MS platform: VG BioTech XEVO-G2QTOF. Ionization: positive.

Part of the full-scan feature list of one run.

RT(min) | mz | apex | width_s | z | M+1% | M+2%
3.53 | 186.961 | 3.2e2 | 1 | - | - | -
3.53 | 354.114 | 4.5e2 | 2 | - | - | -
3.53 | 269.059 | 4.0e2 | 2 | - | - | -
3.53 | 355.125 | 3.4e2 | 2 | - | - | -
3.53 | 397.164 | 3.3e2 | 1 | - | - | -
3.53 | 354.124 | 3.3e2 | 1 | - | - | -
3.54 | 239.069 | 5.2e2 | 1 | - | - | -
3.54 | 400.117 | 4.1e2 | 2 | - | - | -
3.54 | 163.111 | 4.0e2 | 0 | - | - | -
3.54 | 154.990 | 3.8e2 | 1 | - | - | -
3.54 | 165.132 | 3.1e2 | 1 | - | - | -
3.54 | 233.092 | 3.1e2 | 1 | - | - | -
3.54 | 225.149 | 5.5e2 | 2 | - | - | -
3.54 | 215.078 | 3.8e2 | 1 | - | - | -
3.54 | 161.133 | 6.0e2 | 1 | - | - | -
3.54 | 209.155 | 5.5e2 | 1 | - | - | -
3.54 | 177.078 | 5.2e2 | 2 | - | - | -
3.54 | 355.115 | 4.1e2 | 1 | - | - | -
3.55 | 135.117 | 4.5e2 | 1 | - | - | -
3.55 | 149.097 | 4.9e2 | 2 | - | - | -
3.55 | 163.112 | 4.0e2 | 2 | - | - | -
3.55 | 323.129 | 3.7e2 | 1 | - | - | -
3.55 | 191.142 | 3.9e2 | 2 | - | - | -
3.55 | 1361.363 | 3.6e2 | 1 | - | - | -
3.55 | 209.152 | 4.7e2 | 1 | - | - | -
3.55 | 449.100 | 3.4e2 | 1 | - | - | -
3.55 | 354.118 | 3.2e2 | 1 | - | - | -
3.56 | 1182.289 | 6.1e2 | 2 | - | - | -
3.56 | 215.075 | 6.0e2 | 1 | - | - | -
3.56 | 339.104 | 3.2e2 | 1 | - | - | -
3.56 | 149.094 | 5.0e2 | 1 | - | - | -
3.56 | 381.110 | 3.6e2 | 1 | - | - | -
3.56 | 1376.341 | 3.2e2 | 1 | - | - | -
3.56 | 151.111 | 3.3e2 | 1 | - | - | -
3.56 | 135.116 | 4.3e2 | 1 | - | - | -
3.56 | 1183.306 | 3.2e2 | 1 | - | - | -
3.56 | 379.104 | 3.6e2 | 1 | - | - | -
3.56 | 189.128 | 5.6e2 | 0 | - | - | -
3.57 | 321.098 | 5.3e2 | 1 | - | - | -
3.57 | 311.131 | 4.1e2 | 1 | - | - | -
3.57 | 757.209 | 4.1e2 | 1 | - | - | -
3.57 | 238.070 | 3.1e2 | 1 | - | - | -
3.57 | 182.987 | 4.2e2 | 1 | - | - | -
3.57 | 492.154 | 7.3e2 | 1 | - | - | -
3.57 | 425.156 | 3.0e2 | 1 | - | - | -
3.57 | 1182.311 | 7.7e2 | 3 | - | - | -
3.57 | 303.051 | 5.1e2 | 3 | - | - | -
3.58 | 1347.333 | 4.0e2 | 1 | - | - | -
3.58 | 1360.348 | 3.6e2 | 2 | - | - | -
3.58 | 699.127 | 4.1e2 | 3 | - | - | -
3.58 | 1373.307 | 3.5e2 | 2 | - | - | -
3.58 | 617.607 | 4.7e2 | 2 | - | - | -
3.59 | 757.222 | 4.8e2 | 2 | - | - | -
3.59 | 699.151 | 3.6e2 | 1 | - | - | -
3.59 | 492.146 | 6.7e2 | 2 | - | - | -
3.59 | 698.635 | 4.2e2 | 1 | - | - | -
3.59 | 449.106 | 3.8e2 | 0 | - | - | -
3.59 | 380.103 | 3.4e2 | 1 | - | - | -
3.59 | 186.955 | 6.5e2 | 3 | - | - | -
3.59 | 237.072 | 6.5e2 | 0 | - | - | -
3.59 | 1376.334 | 5.0e2 | 1 | - | - | -
3.59 | 182.987 | 4.3e2 | 1 | - | - | -
3.60 | 147.045 | 3.3e2 | 3 | - | - | -
3.60 | 171.988 | 2.9e2 | 1 | - | - | -
3.60 | 1341.334 | 6.4e2 | 1 | - | - | -
3.60 | 321.101 | 3.7e2 | 3 | - | - | -
3.60 | 843.203 | 2.9e2 | 1 | - | - | -
3.60 | 321.096 | 4.9e2 | 3 | - | - | -
3.60 | 197.117 | 3.1e2 | 1 | - | - | -
3.60 | 117.057 | 4.1e2 | 1 | - | - | -
3.60 | 1376.315 | 4.0e2 | 1 | - | - | -
3.60 | 111.021 | 4.6e2 | 1 | - | - | -
3.60 | 110.021 | 3.1e2 | 1 | - | - | -
3.61 | 1182.303 | 4.8e2 | 1 | - | - | -
3.61 | 130.064 | 4.2e2 | 1 | - | - | -
3.61 | 1374.325 | 3.2e2 | 1 | - | - | -
3.61 | 146.058 | 5.5e2 | 1 | - | - | -
3.61 | 251.090 | 4.5e2 | 1 | - | - | -
3.61 | 1375.373 | 4.3e2 | 1 | - | - | -
3.61 | 379.098 | 3.8e2 | 1 | - | - | -
3.61 | 1342.338 | 5.8e2 | 2 | - | - | -
3.61 | 128.050 | 4.1e2 | 1 | - | - | -
3.62 | 618.105 | 2.9e2 | 1 | - | - | -
3.62 | 617.612 | 3.2e2 | 1 | - | - | -
3.62 | 237.187 | 7.0e2 | 1 | - | - | -
3.62 | 1182.282 | 3.3e2 | 1 | - | - | -
3.62 | 1373.313 | 3.1e2 | 1 | - | - | -
3.62 | 1374.349 | 6.2e2 | 1 | - | - | -
3.63 | 177.057 | 3.6e2 | 2 | - | - | -
3.63 | 86.096 | 3.9e2 | 1 | - | - | -
3.63 | 208.072 | 4.1e2 | 1 | - | - | -
3.63 | 608.169 | 3.4e2 | 1 | - | - | -
3.63 | 1181.301 | 4.6e2 | 1 | - | - | -
3.63 | 362.009 | 3.1e2 | 3 | - | - | -
3.64 | 193.121 | 7.8e2 | 3 | 1 | 16 | -
3.64 | 237.187 | 6.7e2 | 2 | - | - | -
3.64 | 133.101 | 4.1e2 | 1 | - | - | -
3.64 | 191.141 | 3.7e2 | 2 | - | - | -
3.64 | 355.114 | 3.3e2 | 3 | - | - | -
3.67 | 180.041 | 4.4e2 | 3 | - | - | -
3.67 | 169.977 | 6.0e2 | 2 | - | - | -
3.67 | 303.130 | 5.6e2 | 1 | - | - | -
3.68 | 326.061 | 6.3e2 | 1 | - | - | -
3.68 | 209.153 | 5.3e2 | 4 | - | - | -
3.68 | 154.990 | 4.7e2 | 6 | - | - | -
3.68 | 218.102 | 4.6e2 | 3 | - | - | -
3.68 | 191.144 | 3.9e2 | 1 | - | - | -
3.68 | 1344.370 | 5.1e2 | 1 | - | - | -
3.68 | 186.954 | 6.0e2 | 1 | - | - | -
3.68 | 163.038 | 5.6e2 | 3 | - | - | -
3.68 | 1344.349 | 5.3e2 | 1 | - | - | -
3.68 | 151.114 | 3.0e2 | 3 | - | - | -
3.69 | 303.134 | 5.4e2 | 1 | - | - | -
3.69 | 326.066 | 3.1e2 | 1 | - | - | -
3.69 | 104.034 | 4.9e2 | 1 | - | - | -
3.69 | 154.087 | 3.4e2 | 1 | - | - | -
3.70 | 186.959 | 5.9e2 | 1 | - | - | -
3.70 | 182.983 | 3.4e2 | 3 | - | - | -
3.70 | 200.091 | 4.1e2 | 1 | - | - | -
3.70 | 598.171 | 3.4e2 | 3 | - | - | -
3.70 | 889.249 | 4.6e2 | 1 | - | - | -
3.70 | 128.950 | 3.2e2 | 3 | - | - | -
3.71 | 288.054 | 4.9e2 | 2 | - | - | -
3.71 | 648.073 | 5.3e2 | 2 | - | - | -
3.71 | 182.988 | 3.6e2 | 1 | - | - | -
3.72 | 648.083 | 5.7e2 | 1 | 1 | 60 | -
3.72 | 325.056 | 3.5e2 | 2 | - | - | -
3.73 | 158.966 | 6.5e2 | 1 | - | - | -
3.73 | 443.299 | 6.1e2 | 2 | - | - | -
3.73 | 889.237 | 4.8e2 | 4 | - | - | -
3.73 | 288.059 | 4.2e2 | 1 | - | - | -
3.73 | 118.064 | 3.4e2 | 1 | - | - | -
3.73 | 1361.348 | 3.3e2 | 1 | - | - | -
3.73 | 339.106 | 4.6e2 | 1 | - | - | -
3.74 | 1343.341 | 6.3e2 | 1 | 1 | 66 | -
3.74 | 1361.367 | 4.6e2 | 1 | 1 | 74 | -
3.74 | 1343.360 | 4.2e2 | 2 | 1 | 56 | -
3.74 | 191.071 | 3.3e2 | 1 | - | - | -
3.74 | 889.251 | 3.9e2 | 1 | - | - | -
3.74 | 163.040 | 2.9e2 | 2 | - | - | -
3.75 | 182.985 | 4.1e2 | 2 | - | - | -
3.75 | 339.112 | 3.2e2 | 1 | - | - | -
3.75 | 149.023 | 3.3e2 | 1 | - | - | -
3.76 | 193.088 | 3.1e2 | 2 | - | - | -
3.76 | 154.991 | 4.1e2 | 2 | - | - | -
3.76 | 317.064 | 3.7e2 | 1 | - | - | -
3.76 | 128.950 | 4.5e2 | 2 | - | - | -
3.76 | 110.020 | 3.2e2 | 1 | - | - | -
3.77 | 130.969 | 4.6e2 | 1 | - | - | -
3.77 | 975.243 | 6.0e2 | 2 | 1 | 39 | -
3.77 | 109.030 | 3.0e2 | 1 | - | - | -
3.77 | 627.180 | 3.1e2 | 2 | - | - | -
3.78 | 287.056 | 4.5e2 | 1 | - | - | -
3.78 | 172.100 | 6.1e2 | 1 | - | - | -
3.78 | 575.167 | 5.2e2 | 1 | - | - | -
3.79 | 741.219 | 5.6e2 | 2 | - | - | -
3.79 | 251.091 | 3.6e2 | 3 | - | - | -
3.79 | 154.990 | 4.0e2 | 3 | - | - | -
3.79 | 575.176 | 6.4e2 | 1 | - | - | -
3.79 | 182.984 | 4.2e2 | 2 | - | - | -
3.79 | 464.122 | 3.9e2 | 1 | - | - | -
3.80 | 449.115 | 8.1e2 | 1 | - | - | -
3.80 | 741.237 | 4.5e2 | 2 | - | - | -
3.80 | 199.986 | 3.0e2 | 2 | - | - | -
3.81 | 595.154 | 4.0e2 | 1 | - | - | -
3.81 | 626.172 | 3.8e2 | 1 | - | - | -
3.81 | 130.966 | 5.6e2 | 1 | - | - | -
3.81 | 463.135 | 4.2e2 | 1 | - | - | -
3.81 | 110.019 | 3.7e2 | 0 | - | - | -
3.81 | 111.019 | 3.5e2 | 1 | - | - | -
3.81 | 315.134 | 7.2e2 | 2 | - | - | -
3.82 | 975.252 | 4.1e2 | 0 | - | - | -
3.82 | 110.020 | 3.1e2 | 0 | - | - | -
3.83 | 207.062 | 4.2e2 | 1 | - | - | -
3.83 | 449.099 | 3.0e2 | 1 | - | - | -
3.83 | 207.066 | 7.2e2 | 1 | - | - | -
3.83 | 110.020 | 3.4e2 | 1 | - | - | -
3.84 | 151.074 | 6.1e2 | 1 | - | - | -
3.84 | 975.233 | 6.0e2 | 1 | 1 | 54 | -
3.84 | 151.078 | 4.4e2 | 1 | - | - | -
3.84 | 109.065 | 3.0e2 | 1 | - | - | -
3.85 | 149.096 | 4.1e2 | 2 | - | - | -
3.85 | 189.094 | 3.8e2 | 1 | - | - | -
3.85 | 595.163 | 3.6e2 | 2 | - | - | -
3.85 | 595.173 | 3.9e2 | 2 | - | - | -
3.85 | 169.978 | 6.3e2 | 4 | - | - | -
3.85 | 189.127 | 5.1e2 | 2 | 1 | 22 | -
3.86 | 433.123 | 3.1e2 | 1 | - | - | -
3.86 | 800.353 | 3.4e2 | 1 | - | - | -
3.87 | 799.333 | 6.3e2 | 1 | - | - | -
3.87 | 182.986 | 5.2e2 | 1 | - | - | -
3.87 | 162.094 | 5.7e2 | 3 | - | - | -
3.89 | 1181.291 | 7.8e2 | 3 | 1 | 57 | 35
3.89 | 182.981 | 2.9e2 | 0 | - | - | -
3.89 | 799.339 | 4.1e2 | 1 | - | - | -
3.89 | 110.020 | 4.0e2 | 2 | - | - | -
3.90 | 207.141 | 4.5e2 | 0 | - | - | -
3.90 | 171.991 | 3.1e2 | 2 | - | - | -
3.90 | 183.185 | 7.2e2 | 2 | - | - | -
3.90 | 141.959 | 3.1e2 | 1 | - | - | -
